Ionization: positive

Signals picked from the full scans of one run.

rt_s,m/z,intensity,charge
813,186.973,3.8e1,-
813,482.409,8.5e0,-
814,112.520,2.8e1,-
814,448.259,3.9e1,-
814,290.608,2.2e1,-
814,130.966,8.1e0,-
814,491.160,6.1e0,-
815,341.366,1.7e1,-
815,185.989,9.1e0,-
815,187.985,8.1e0,-
815,483.268,4.7e1,-
815,115.964,3.1e1,-
815,270.596,1.2e1,-
816,443.335,2.0e1,-
816,746.542,8.1e0,-
816,580.213,6.2e0,-
816,125.972,1.1e1,-
817,302.979,4.4e1,-
817,270.095,4.1e1,-
817,466.261,3.6e1,-
817,271.099,2.1e1,-
817,244.888,8.1e0,-
817,380.332,7.1e0,-
817,241.888,1.9e1,-
817,408.370,8.1e0,-
818,443.329,1.7e1,-
818,101.510,1.6e1,-
818,300.975,1.6e1,-
818,491.288,1.3e1,-
818,685.114,1.1e1,-
818,509.275,1.1e1,-
818,289.613,5.9e0,-
818,101.073,2.0e1,-
818,117.964,1.2e1,-
818,114.015,1.1e1,-
818,144.986,8.1e0,-
819,140.955,1.4e1,-
819,578.186,1.3e1,-
819,271.600,1.0e1,-
819,337.278,2.8e1,-
819,113.965,2.1e1,-
819,537.177,2.0e1,-
819,639.129,1.9e1,-
819,154.970,1.1e1,-
820,290.605,2.6e1,-
820,341.359,2.1e1,-
820,536.182,1.9e1,-
820,538.190,1.3e1,-
820,512.220,6.1e0,-
821,878.619,2.1e1,-
821,165.994,1.8e1,-
821,125.965,9.0e0,-
821,111.976,7.1e0,-
821,182.195,6.1e0,-
821,101.968,6.1e0,-
821,663.465,6.1e0,-
821,487.364,1.0e1,-
821,270.602,1.0e1,-
821,521.201,8.7e0,-
821,350.294,6.1e0,-
822,302.984,5.2e1,-
822,143.963,4.8e1,-
822,186.977,3.2e1,-
822,182.965,2.7e1,-
822,883.591,1.1e1,-
822,542.172,9.1e0,-
822,927.222,6.1e0,-
823,223.986,1.9e1,-
823,304.974,1.9e1,-
824,101.067,2.0e1,-
824,113.014,2.3e1,-
824,391.287,6.1e0,-
825,101.508,1.4e1,-
825,128.951,1.1e1,-
825,140.991,3.7e1,-
825,145.954,2.7e1,-
825,138.973,1.2e1,-
825,878.647,1.2e1,-
826,158.970,2.6e1,-
826,100.014,2.2e1,-
826,834.595,1.2e1,-
826,422.386,1.2e1,-
827,115.967,3.5e1,-
827,110.018,2.5e1,-
827,124.959,1.3e1,-
827,114.017,1.1e1,-
827,146.984,7.1e0,-
827,102.130,6.1e0,-
828,245.876,1.6e1,-
828,154.972,1.6e1,-
828,102.508,6.1e0,-
828,443.335,1.2e1,-
828,517.383,8.9e0,-
828,606.588,7.1e0,-
828,101.965,7.1e0,-
829,101.074,2.3e1,-
829,141.983,5.1e1,-
830,399.301,1.4e1,-
830,100.954,1.0e1,-
830,313.906,1.3e1,-
831,128.952,1.0e1,-
832,491.181,6.1e0,-
832,241.887,2.1e1,-
832,117.961,1.4e1,-
833,182.963,3.2e1,-
833,158.964,3.1e1,-
833,223.987,2.1e1,-
833,408.360,1.9e1,-
833,422.395,1.3e1,-
833,137.964,1.3e1,-
834,243.884,4.0e1,-
834,140.992,3.7e1,-
834,112.517,3.6e1,-
834,399.321,1.2e1,-
835,100.012,1.9e1,-
835,101.007,1.1e1,-
835,245.875,2.1e1,-
836,186.980,3.3e1,-
836,153.959,6.1e0,-
837,138.977,1.2e1,-
838,658.525,1.7e1,-
838,100.950,7.1e0,-
838,141.957,2.8e1,-
839,355.299,6.1e0,-
839,112.514,2.9e1,-
839,245.880,2.6e1,-
839,124.963,6.0e0,-
840,137.969,1.2e1,-
842,340.352,3.4e1,-
842,839.571,1.4e1,-
842,834.594,1.2e1,-
842,293.890,1.2e1,-
842,715.191,8.1e0,-
843,142.990,2.0e1,-
843,103.958,6.1e0,-
843,158.002,6.0e0,-
843,487.365,9.1e0,-
843,663.459,7.1e0,-
844,182.966,4.1e1,-
844,186.982,3.8e1,-
844,101.505,1.3e1,-
844,167.983,6.1e0,-
845,113.015,3.6e1,-
845,256.921,1.7e1,-
845,101.010,1.2e1,-
846,284.907,2.3e1,-
846,790.586,1.5e1,-
846,149.021,8.1e0,-
846,774.548,6.7e0,-
846,337.271,3.4e1,-
846,355.289,2.5e1,-
846,100.959,8.1e0,-
846,137.960,8.1e0,-
847,186.977,3.6e1,-
847,380.340,1.2e1,-
847,795.559,1.1e1,-
848,443.331,1.5e1,-
848,100.011,1.9e1,-
848,160.984,8.1e0,-
849,101.069,2.1e1,-
849,138.976,1.5e1,-
849,554.553,6.7e0,-
850,101.508,1.2e1,-
850,241.887,2.3e1,-
850,556.423,6.2e0,-
850,552.556,6.1e0,-
851,140.996,4.8e1,-
851,145.960,2.5e1,-
851,101.073,2.1e1,-
851,337.149,2.1e1,-
852,261.220,1.0e1,-
852,839.573,6.1e0,-
852,110.021,2.6e1,-
852,554.567,8.1e0,-
852,470.459,6.1e0,-
853,378.346,9.1e0,-
853,171.145,6.4e0,-
853,165.987,1.8e1,-
853,450.403,6.1e0,-
854,733.438,3.9e1,-
854,124.961,8.1e0,-
854,385.686,7.1e0,-
854,548.522,7.1e0,-
854,103.959,6.1e0,-
855,711.460,4.8e1,-
855,384.192,2.9e1,-
855,734.458,1.9e1,-
855,137.959,7.1e0,-
855,141.982,5.1e1,-
855,497.303,2.9e1,-
855,245.880,2.7e1,-
855,614.499,2.0e1,-
855,445.335,6.1e0,-
856,145.953,2.1e1,-
856,674.653,6.1e0,-
856,313.895,1.1e1,-
856,185.989,8.1e0,-
856,340.361,7.9e0,-
856,620.591,6.6e0,-
857,142.988,1.5e1,-
857,244.889,1.0e1,-
858,693.467,1.0e1,-
858,352.309,9.1e0,-
858,560.503,8.1e0,-
859,101.508,1.2e1,-
859,578.552,1.2e1,-
859,124.964,1.1e1,-
859,616.389,1.9e1,-
859,188.978,8.1e0,-
859,774.552,6.1e0,-
860,263.235,3.0e1,-
860,158.963,1.4e1,-
860,394.340,7.1e0,-
860,284.910,2.8e1,-
860,110.018,2.1e1,-
861,608.615,1.2e1,-
861,114.013,1.0e1,-
861,596.587,9.9e0,-
861,686.669,6.8e0,-
862,466.414,1.7e1,-
862,114.017,1.1e1,-
863,101.511,1.4e1,-
863,443.343,1.2e1,-
863,141.984,4.4e1,-
863,101.072,2.1e1,-
863,608.598,9.1e0,-
863,492.464,6.9e0,-
864,182.965,3.6e1,-
864,504.451,7.1e0,-
864,140.998,4.6e1,-
864,506.457,1.0e1,-
864,160.980,7.1e0,-
865,112.518,3.6e1,-
865,156.994,1.1e1,-
865,478.435,1.0e1,-
865,596.609,9.6e0,-
865,223.993,2.4e1,-
865,927.245,7.1e0,-
866,145.957,2.7e1,-
866,377.328,7.9e0,-
866,464.405,6.9e0,-
866,490.441,8.5e0,-
866,630.596,7.1e0,-
866,715.180,7.1e0,-
866,609.608,6.1e0,-
867,256.914,1.1e1,-
867,582.587,8.1e0,-
867,183.962,7.1e0,-
867,448.258,2.6e1,-
867,478.428,9.6e0,-
867,182.187,8.1e0,-
867,531.393,7.1e0,-
867,707.470,6.8e0,-
867,100.952,6.1e0,-
868,702.518,1.3e1,-
868,113.963,1.2e1,-
868,102.125,9.1e0,-
868,125.960,6.1e0,-
868,335.286,6.1e0,-
868,101.509,1.9e1,-
868,483.257,1.5e1,-
868,562.521,6.1e0,-
869,182.962,3.3e1,-
869,604.558,8.1e0,-
869,617.400,7.1e0,-
869,610.610,6.1e0,-
869,100.011,1.8e1,-
869,541.174,1.6e1,-
870,505.259,4.5e1,-
870,186.976,3.1e1,-
870,223.989,2.4e1,-
870,101.007,1.2e1,-
870,140.994,5.2e1,-
870,115.967,2.6e1,-
870,142.990,2.0e1,-
870,504.428,6.7e0,-
871,137.965,1.0e1,-
871,311.259,5.0e1,-
871,110.015,1.5e1,-
871,570.478,1.1e1,-
871,494.800,9.1e0,-
871,100.957,8.1e0,-
871,113.512,7.6e0,-
871,523.498,6.1e0,-
871,600.554,5.9e0,-
872,538.519,1.3e1,-
872,270.599,1.1e1,-
872,490.432,6.1e0,-
872,466.263,4.2e1,-
873,290.610,1.5e1,-
873,534.497,1.4e1,-
873,448.260,4.6e1,-
873,442.443,1.1e1,-
874,144.984,1.6e1,-
874,532.488,1.1e1,-
874,526.418,7.2e0,-
874,100.960,9.1e0,-
875,592.572,1.7e1,-
875,578.548,1.2e1,-
875,466.255,4.5e1,-
875,302.978,1.3e1,-
875,138.981,1.1e1,-
875,313.900,1.0e1,-
876,271.097,2.0e1,-
876,100.008,2.0e1,-
876,137.971,8.1e0,-
876,112.081,6.1e0,-
876,482.452,1.9e1,-
876,117.960,1.7e1,-
876,480.461,1.6e1,-
876,562.532,1.0e1,-
876,636.633,9.1e0,-
876,521.473,7.1e0,-
877,145.956,3.4e1,-
877,522.504,1.3e1,-
877,494.464,1.3e1,-
877,536.493,1.3e1,-
877,715.177,1.2e1,-
877,401.284,9.1e0,-
877,101.073,2.1e1,-
877,101.011,1.3e1,-
877,456.465,7.8e0,-
878,270.099,4.9e1,-
878,574.527,9.1e0,-
878,408.365,1.2e1,-
878,613.216,6.1e0,-
879,448.250,5.0e1,-
879,566.555,1.5e1,-
879,182.968,3.3e1,-
879,101.506,1.2e1,-
879,618.594,9.1e0,-
879,612.517,8.1e0,-
879,269.094,6.1e0,-
880,483.272,2.3e1,-
880,590.564,1.4e1,-
880,110.017,1.2e1,-
880,582.599,1.2e1,-
880,100.012,1.8e1,-
880,456.451,7.1e0,-
881,632.619,1.2e1,-
881,536.173,1.0e1,-
881,580.214,8.1e0,-
881,508.484,1.6e1,-
881,385.268,9.7e0,-
882,618.573,1.5e1,-
882,520.490,1.2e1,-
882,290.606,1.6e1,-
882,538.522,1.5e1,-
883,541.184,3.6e1,-
883,550.542,2.2e1,-
883,138.978,1.4e1,-
883,438.397,1.0e1,-
883,686.102,5.7e0,-
883,141.983,5.4e1,-
883,186.980,4.4e1,-
883,112.519,3.6e1,-
883,284.915,2.8e1,-
883,182.185,1.3e1,-
883,593.576,8.3e0,-
884,286.908,1.5e1,-
884,312.257,1.3e1,-
884,117.962,1.3e1,-
884,338.341,1.8e1,-
884,620.621,1.4e1,-
884,536.521,1.3e1,-
885,520.476,1.6e1,-
885,453.780,1.5e1,-
885,101.010,1.2e1,-
885,630.597,1.2e1,-
885,535.512,8.4e0,-
885,448.259,4.1e1,-
885,114.017,1.0e1,-
886,579.575,1.2e1,-
886,140.996,5.0e1,-
886,302.979,2.3e1,-
886,485.287,1.6e1,-
886,144.976,1.4e1,-
886,686.672,1.0e1,-
887,244.882,1.5e1,-
887,636.633,1.4e1,-
887,678.656,9.9e0,-
887,270.095,3.7e1,-
887,529.384,1.7e1,-
887,598.610,1.0e1,-
888,144.981,2.1e1,-
888,574.522,1.8e1,-
888,512.509,1.7e1,-
888,100.013,1.7e1,-
888,666.669,1.2e1,-
888,604.569,2.0e1,-
888,726.463,1.7e1,-
888,518.473,1.5e1,-
888,556.459,1.0e1,-
888,481.452,1.0e1,-
889,142.992,2.5e1,-
889,578.191,1.6e1,-
889,646.615,1.6e1,-
889,146.978,9.1e0,-
889,101.968,8.1e0,-
889,271.593,7.1e0,-
